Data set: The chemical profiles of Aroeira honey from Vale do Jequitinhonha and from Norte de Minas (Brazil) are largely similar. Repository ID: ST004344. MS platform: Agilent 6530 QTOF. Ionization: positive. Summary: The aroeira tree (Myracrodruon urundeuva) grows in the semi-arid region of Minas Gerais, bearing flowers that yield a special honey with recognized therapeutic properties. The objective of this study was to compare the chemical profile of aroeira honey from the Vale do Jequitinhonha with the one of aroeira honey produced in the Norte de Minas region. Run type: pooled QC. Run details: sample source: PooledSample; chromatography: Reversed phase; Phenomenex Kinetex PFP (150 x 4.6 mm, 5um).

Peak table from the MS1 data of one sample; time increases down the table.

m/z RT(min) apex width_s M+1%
110.071 4.37 1.6e3 12 -
114.066 4.40 1.3e3 5 -
134.893 4.41 2.2e3 102 -
116.933 4.41 1.2e3 7 -
308.112 4.41 1.2e3 13 -
223.063 4.43 1.5e3 2 -
234.148 4.44 1.7e3 13 -
125.927 4.44 1.1e3 10 -
109.944 4.45 1.5e3 8 -
122.055 4.45 1.2e3 6 -
132.102 4.48 2.3e3 14 -
126.054 4.48 1.2e3 5 -
168.951 4.48 1.2e3 4 -
174.991 4.50 1.2e3 6 -
102.944 4.51 1.4e3 24 -
216.122 4.51 1.2e3 6 -
114.066 4.53 1.2e3 19 -
308.116 4.56 1.2e3 5 -
146.061 4.56 1.1e3 16 -
122.097 4.58 2.2e3 16 -
234.149 4.58 1.7e3 10 -
137.062 4.58 1.4e3 7 -
152.981 4.59 1.4e3 22 -
106.972 4.59 1.1e3 9 -
445.797 4.59 1.1e3 24 31
114.949 4.59 1.1e3 10 -
152.902 4.62 1.8e3 3 -
166.959 4.64 1.8e3 18 -
265.024 4.64 1.8e3 22 -
109.029 4.64 1.5e3 25 -
174.989 4.64 1.4e3 7 -
106.065 4.66 4.5e3 18 -
109.944 4.66 1.9e3 4 -
243.941 4.66 1.0e3 28 -
297.244 4.68 1.1e3 6 -
207.032 4.69 1.1e3 5 -
258.135 4.70 2.3e3 6 -
309.123 4.70 1.1e3 11 -
141.959 4.70 1.1e3 17 -
141.002 4.71 1.5e3 10 -
